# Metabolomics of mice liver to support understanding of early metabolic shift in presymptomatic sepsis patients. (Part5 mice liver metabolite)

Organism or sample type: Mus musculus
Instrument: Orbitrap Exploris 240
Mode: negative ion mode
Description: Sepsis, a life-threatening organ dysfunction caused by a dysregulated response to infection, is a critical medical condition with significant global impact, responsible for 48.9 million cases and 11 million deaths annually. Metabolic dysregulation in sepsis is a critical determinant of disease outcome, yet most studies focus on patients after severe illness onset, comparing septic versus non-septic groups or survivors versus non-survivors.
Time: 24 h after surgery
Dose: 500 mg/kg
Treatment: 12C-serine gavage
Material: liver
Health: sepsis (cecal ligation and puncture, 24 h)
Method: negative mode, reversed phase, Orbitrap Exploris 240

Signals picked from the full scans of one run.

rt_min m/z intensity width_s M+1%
9.72 114.949 3.2e4 6 -
9.73 358.841 4.4e4 66 -
9.75 294.954 5.2e4 80 -
9.76 604.792 4.7e4 51 -
9.76 204.897 3.7e4 15 -
9.78 102.934 7.0e4 7 -
9.78 598.854 5.4e4 93 -
9.78 611.718 3.9e4 16 -
9.79 327.907 4.8e4 9 -
9.79 251.938 3.5e4 13 -
9.79 135.899 3.4e4 8 -
9.80 132.923 4.6e4 15 -
9.80 142.929 3.5e4 9 -
9.81 89.941 4.0e4 26 -
9.81 594.838 4.0e4 24 -
9.81 599.717 3.6e4 6 -
9.81 553.876 3.3e4 11 -
9.82 318.798 4.9e4 56 -
9.82 353.213 4.6e4 3 -
9.84 223.901 9.9e4 11 -
9.84 102.933 7.9e4 3 -
9.84 257.920 4.8e4 86 -
9.84 538.826 3.6e4 12 -
9.85 266.896 4.0e4 20 -
9.85 130.984 3.2e4 45 -
9.86 219.951 1.0e5 13 -
9.86 292.883 3.8e4 7 -
9.86 328.890 3.8e4 11 -
9.86 251.914 3.6e4 22 -
9.86 667.705 3.3e4 12 -
9.87 102.934 6.4e4 3 -
9.87 556.720 3.7e4 31 -
9.87 414.851 3.5e4 9 -
9.88 209.919 3.9e4 4 -
9.88 238.858 3.9e4 9 -
9.88 669.750 3.8e4 9 -
9.88 156.895 3.7e4 18 -
9.88 624.755 3.7e4 18 -
9.88 557.814 3.4e4 5 -
9.88 538.801 3.4e4 19 -
9.89 233.890 4.5e4 17 -
9.89 403.850 3.4e4 21 -
9.89 231.924 3.2e4 108 -
9.90 451.808 3.4e4 31 -
9.90 131.944 3.3e4 15 -
9.91 260.917 5.4e4 54 -
9.91 349.867 5.2e4 11 -
9.91 182.902 4.2e4 31 -
9.91 228.897 4.1e4 12 -
9.92 462.878 8.5e4 51 -
9.92 365.884 3.7e4 16 -
9.92 407.879 3.6e4 11 -
9.92 474.781 3.6e4 14 -
9.95 690.751 3.7e4 12 -
9.95 541.825 3.4e4 9 -
9.96 183.856 2.1e5 3 -
9.96 132.923 1.9e5 3 -
9.96 83.931 1.5e5 5 -
9.96 338.874 1.4e5 3 -
9.96 219.951 1.3e5 7 -
9.96 612.331 1.1e5 4 42
9.96 158.939 9.4e4 5 -
9.96 147.947 9.2e4 5 -
9.96 127.942 8.6e4 9 -
9.96 241.914 8.6e4 9 -
9.96 174.926 8.5e4 4 -
9.96 202.929 6.4e4 7 -
9.96 197.924 6.0e4 9 -
9.96 263.866 5.7e4 66 -
9.96 124.891 4.1e4 13 -
9.96 321.872 4.1e4 32 -
9.96 221.953 4.0e4 6 -
9.96 672.780 3.8e4 45 -
9.96 223.951 3.4e4 8 -
9.97 223.901 1.2e5 5 -
9.97 231.871 4.1e4 24 -
9.97 178.904 3.5e4 41 -
9.98 596.011 1.9e5 4 48
9.98 102.933 6.9e4 3 -
9.98 209.919 4.6e4 16 -
9.98 149.004 4.3e4 27 -
9.98 176.949 4.0e4 41 -
9.98 327.906 3.9e4 13 -
9.99 297.925 4.7e4 58 -
10.00 485.130 5.5e4 5 -
10.01 407.187 1.5e5 7 -
10.01 219.951 1.2e5 9 -
10.01 102.934 7.5e4 4 -
10.01 475.175 6.2e4 5 -
10.01 171.947 4.8e4 8 -
10.01 186.934 4.0e4 18 -
10.02 588.331 1.1e5 4 -
10.02 341.076 7.2e4 4 -
10.02 390.872 4.3e4 34 -
10.02 553.118 4.1e4 7 -
10.02 463.890 4.0e4 42 -
10.02 248.922 3.8e4 36 -
10.03 318.070 5.2e4 3 -
10.03 302.874 4.7e4 177 -
10.03 285.853 3.7e4 51 -
10.03 424.178 3.6e4 7 -
10.05 390.098 7.6e4 3 -
10.05 500.278 7.3e4 3 -
10.05 380.069 5.9e4 4 -
10.05 398.887 4.6e4 55 -
10.05 370.041 3.7e4 3 -
10.07 348.839 3.3e4 33 -
10.08 318.798 5.1e4 15 -
10.08 224.909 3.9e4 48 -
10.08 147.939 3.7e4 66 -
10.09 187.889 4.8e4 118 -
10.09 474.781 4.2e4 32 -
10.09 124.891 4.0e4 14 -
10.09 223.951 3.6e4 9 -
10.09 191.937 3.2e4 18 -
10.11 199.900 5.2e4 99 -
10.11 367.877 4.7e4 13 -
10.11 357.922 3.7e4 16 -
10.11 156.895 3.5e4 18 -
10.11 679.705 3.3e4 5 -
10.12 212.911 1.8e5 3 -
10.12 338.874 1.2e5 3 -
10.12 515.823 9.2e4 5 -
10.12 199.851 8.8e4 6 -
10.12 350.858 6.1e4 6 -
10.12 527.808 6.1e4 10 -
10.12 561.865 5.6e4 16 -
10.12 262.858 4.5e4 13 -
10.12 218.952 4.0e4 11 -
10.12 228.897 3.8e4 9 -
10.12 131.944 3.5e4 8 -
10.12 657.718 3.2e4 7 -
10.13 236.879 3.5e4 5 -
10.14 624.707 3.8e4 8 -
10.14 517.780 3.5e4 11 -
10.14 214.880 3.3e4 32 -
10.15 102.933 8.1e4 7 -
10.15 556.720 4.2e4 15 -
10.15 384.874 4.2e4 40 -
10.15 204.974 3.4e4 4 -
10.15 464.163 3.3e4 12 -
10.15 344.864 3.3e4 14 -
10.17 520.911 3.9e4 9 -
10.18 223.901 1.3e5 19 -
10.18 157.863 3.8e4 30 -
10.19 212.911 1.5e5 3 -
10.19 134.895 1.0e5 4 -
10.19 171.947 4.3e4 24 -
10.19 165.894 3.5e4 7 -
10.19 407.879 3.2e4 8 -
10.19 385.164 3.2e4 11 -
10.20 238.858 3.9e4 29 -
10.21 146.884 3.6e4 16 -
10.22 178.904 4.6e4 25 -
10.22 75.009 3.4e4 16 -
10.22 766.695 3.2e4 17 -
10.23 219.951 1.1e5 7 -
10.23 407.187 5.2e4 5 -
10.23 624.755 4.4e4 18 -
10.23 330.899 3.4e4 7 -
10.24 231.871 4.0e4 47 -
10.24 203.074 3.7e4 11 -
10.25 188.888 5.2e4 119 -
10.25 290.890 4.2e4 12 -
10.25 216.870 3.8e4 78 -
10.26 261.881 4.1e4 16 -
10.26 186.853 3.2e4 22 -
10.28 209.919 4.2e4 14 -
10.29 262.858 3.5e4 4 -
10.29 624.707 3.4e4 7 -
10.30 102.934 8.2e4 10 -
10.30 610.810 5.4e4 153 -
10.30 101.981 3.3e4 8 -
10.30 483.792 3.3e4 5 -
10.31 468.817 4.4e4 7 -
10.31 579.813 3.9e4 7 -
10.31 669.749 3.6e4 49 -
10.31 541.824 3.6e4 16 -
10.32 219.951 1.2e5 9 -
10.33 463.890 4.5e4 29 -
10.33 390.872 4.0e4 30 -
10.33 191.946 3.6e4 10 -
10.33 507.876 3.4e4 20 -
10.34 223.901 1.3e5 10 -
10.34 212.921 7.1e4 19 -
10.34 793.691 3.5e4 25 -
10.34 343.893 3.3e4 20 -
10.35 594.839 3.5e4 14 -
10.36 617.768 4.0e4 59 -
10.36 530.793 3.7e4 5 -
10.37 257.919 4.5e4 52 -
10.37 83.931 4.2e4 14 -
10.37 320.834 3.7e4 16 -
10.37 266.896 3.6e4 12 -
10.37 344.864 3.2e4 4 -
10.40 462.878 8.1e4 68 -
10.40 518.831 3.9e4 38 -
10.40 223.951 3.8e4 16 -
10.40 426.829 3.6e4 13 -
10.41 576.863 4.5e4 45 -
10.42 132.923 4.4e4 31 -
10.42 288.937 4.1e4 65 -
10.42 293.179 4.0e4 15 -
10.42 149.004 3.9e4 6 -
10.43 212.911 1.1e5 6 -
10.43 241.914 6.3e4 5 -
10.43 182.902 3.9e4 24 -
10.43 522.776 3.4e4 25 -
10.44 210.867 6.2e4 57 -
10.44 155.897 4.7e4 18 -
10.44 233.890 4.2e4 39 -
10.44 582.881 4.1e4 83 -
10.44 579.814 3.4e4 8 -
10.46 289.895 5.5e4 154 -
10.46 418.846 3.4e4 18 -
10.47 348.839 3.9e4 37 -
10.48 102.934 7.8e4 9 -
10.48 738.767 4.8e4 141 -
10.50 553.876 3.4e4 7 -
10.52 673.742 4.6e4 84 -
10.53 219.951 1.3e5 22 -
10.53 200.859 9.0e4 3 -
10.53 174.926 6.6e4 9 -
10.53 158.939 5.0e4 6 -
10.53 162.934 4.4e4 33 -
10.53 285.853 4.1e4 7 -
10.53 203.074 3.5e4 6 -
10.53 187.873 3.5e4 23 -
10.53 385.163 3.4e4 4 -
10.54 271.874 4.6e4 59 -
10.54 464.803 4.3e4 66 -
10.54 189.940 3.4e4 23 -
10.55 149.004 4.9e4 218 -
10.55 251.938 4.7e4 61 -
10.55 357.922 3.7e4 41 -
10.55 556.720 3.5e4 11 -
10.56 451.808 4.0e4 12 -
10.56 466.796 3.5e4 9 -
10.56 141.936 3.2e4 6 -
10.57 469.284 1.6e5 5 19
10.57 274.960 4.7e4 32 -
10.57 117.000 3.6e4 11 -
10.57 157.863 3.5e4 14 -
10.57 372.901 3.3e4 8 -
10.58 612.747 4.0e4 4 -
10.59 186.934 4.0e4 26 -
10.59 657.717 3.9e4 23 -
10.59 384.874 3.7e4 6 -
10.59 251.915 3.6e4 26 -
10.59 678.797 3.6e4 22 -
10.61 679.705 3.2e4 7 -
10.62 101.981 4.1e4 34 -
10.62 130.984 3.9e4 14 -
10.63 321.872 3.4e4 7 -
10.63 594.838 3.4e4 4 -
10.64 660.824 5.6e4 39 -
10.64 308.864 5.4e4 6 -
10.65 199.887 5.1e4 18 -
10.66 426.104 5.0e4 8 -
10.66 238.858 3.8e4 12 -
10.67 102.934 7.3e4 3 -
10.67 553.876 3.3e4 5 -
10.67 166.994 3.2e4 5 -
10.69 227.901 4.4e4 93 -
10.69 579.812 3.7e4 28 -
10.69 522.776 3.7e4 10 -
10.69 218.868 3.3e4 23 -
10.69 228.897 3.3e4 42 -
10.70 513.311 1.2e5 5 -
10.70 121.923 4.5e4 70 -
10.70 274.960 4.2e4 85 -
10.70 306.859 3.3e4 7 -
10.71 464.880 3.5e4 6 -
10.73 223.901 1.3e5 26 -
10.73 518.831 3.7e4 8 -
10.74 355.849 3.7e4 38 -
10.74 466.796 3.2e4 22 -
10.75 102.934 9.2e4 13 -
10.75 262.858 3.5e4 10 -
10.77 541.824 4.1e4 18 -
10.77 463.890 4.1e4 48 -
10.77 89.941 3.6e4 21 -
10.77 611.717 3.6e4 17 -
10.78 321.211 8.7e4 5 -
10.79 219.951 1.1e5 7 -
10.79 87.925 5.0e4 119 -
10.79 146.884 3.9e4 59 -
10.80 538.826 3.5e4 9 -
10.80 455.787 3.4e4 11 -
10.80 75.009 3.4e4 12 -
10.81 324.908 4.1e4 22 -
10.82 223.901 1.2e5 7 -
10.82 557.337 6.9e4 5 -
10.82 402.868 5.0e4 20 -
10.82 187.873 3.5e4 9 -
10.82 218.952 3.4e4 14 -
10.82 527.808 3.3e4 6 -
10.82 335.881 3.3e4 7 -
10.85 390.872 3.8e4 8 -
10.85 384.874 3.6e4 17 -
10.87 744.784 3.5e4 14 -
10.88 219.951 1.1e5 3 -
10.88 451.808 5.0e4 37 -
10.88 159.887 3.4e4 32 -
10.89 136.906 3.8e4 84 -
10.89 238.858 3.8e4 16 -
10.89 319.890 3.4e4 14 -
10.89 204.897 3.3e4 16 -
10.90 233.890 4.5e4 12 -
10.90 294.880 3.9e4 79 -
10.90 538.802 3.3e4 7 -
10.91 437.814 4.4e4 9 -
10.91 162.934 4.0e4 30 -
10.91 124.891 3.7e4 22 -
10.92 333.864 3.2e4 13 -
10.93 223.901 1.2e5 5 -
10.93 219.951 9.6e4 5 -
10.93 200.859 7.5e4 3 -
10.93 507.834 3.6e4 7 -
10.93 131.944 3.6e4 19 -
10.93 454.135 3.4e4 8 -
10.94 288.937 4.4e4 28 -
10.94 178.904 3.8e4 55 -
10.94 390.872 3.6e4 11 -
10.94 343.893 3.5e4 14 -
10.94 179.903 3.2e4 12 -
10.96 205.014 6.6e4 56 -
10.97 518.831 3.7e4 5 -
10.99 350.858 4.0e4 13 -
11.00 324.908 3.7e4 4 -
11.01 611.717 3.3e4 10 -
11.02 219.951 9.9e4 4 -
11.02 483.792 3.5e4 10 -
11.03 175.962 6.5e4 18 -
11.04 204.974 4.0e4 28 -
11.04 516.822 3.4e4 9 -
11.05 102.933 7.2e4 8 -
11.05 224.909 4.9e4 70 -
11.05 535.807 3.9e4 6 -
11.06 141.936 3.9e4 20 -
11.06 156.895 3.7e4 25 -
11.06 582.881 3.7e4 86 -
11.08 231.871 4.3e4 55 -
11.08 306.908 3.6e4 14 -
11.08 308.864 3.6e4 14 -
11.08 488.779 3.2e4 7 -
11.09 216.870 3.7e4 25 -
11.09 187.873 3.4e4 5 -
11.10 212.921 5.1e4 34 -
11.10 223.951 4.4e4 51 -
11.10 271.874 3.9e4 51 -
11.10 191.946 3.5e4 16 -
11.10 236.880 3.4e4 5 -
11.10 498.850 3.3e4 7 -
11.11 104.929 4.1e4 21 -
11.11 276.896 3.7e4 11 -
11.11 147.939 3.2e4 13 -
11.12 678.796 3.5e4 20 -
11.12 203.074 3.2e4 18 -
11.13 223.901 1.3e5 11 -
11.14 219.951 1.2e5 21 -
11.14 124.891 4.1e4 41 -
11.14 209.919 3.9e4 14 -
11.14 407.879 3.8e4 60 -
11.14 464.163 3.4e4 8 -
11.15 176.949 4.4e4 38 -
11.15 557.871 4.3e4 76 -
11.15 426.829 3.5e4 41 -
11.16 198.932 4.7e4 193 -
11.16 483.791 3.3e4 3 -
11.17 121.923 4.6e4 97 -
11.17 159.887 3.9e4 28 -
11.17 214.880 3.5e4 16 -
11.19 223.901 1.2e5 10 -
11.19 83.931 6.8e4 6 -
11.19 201.867 6.1e4 4 -
11.19 251.915 4.7e4 29 -
11.19 171.947 4.1e4 10 -
11.19 292.883 3.8e4 8 -
11.19 284.878 3.6e4 14 -
11.19 527.808 3.3e4 28 -
11.20 489.825 4.3e4 24 -
11.20 414.851 4.1e4 55 -
11.20 285.853 4.1e4 24 -
11.20 544.819 3.5e4 9 -
11.20 130.984 3.4e4 5 -
11.20 159.009 3.3e4 16 -
11.20 228.897 3.3e4 7 -
11.21 170.833 4.1e4 16 -
11.23 327.831 4.5e4 39 -
11.23 309.857 4.3e4 88 -
11.23 100.953 3.2e4 9 -
11.24 669.749 3.6e4 7 -
11.25 619.767 5.9e4 49 -
11.25 227.901 4.4e4 23 -
11.25 218.952 4.0e4 5 -
11.25 330.827 3.2e4 6 -
11.26 325.907 3.6e4 47 -
11.27 102.934 7.7e4 5 -
11.27 306.908 3.4e4 12 -
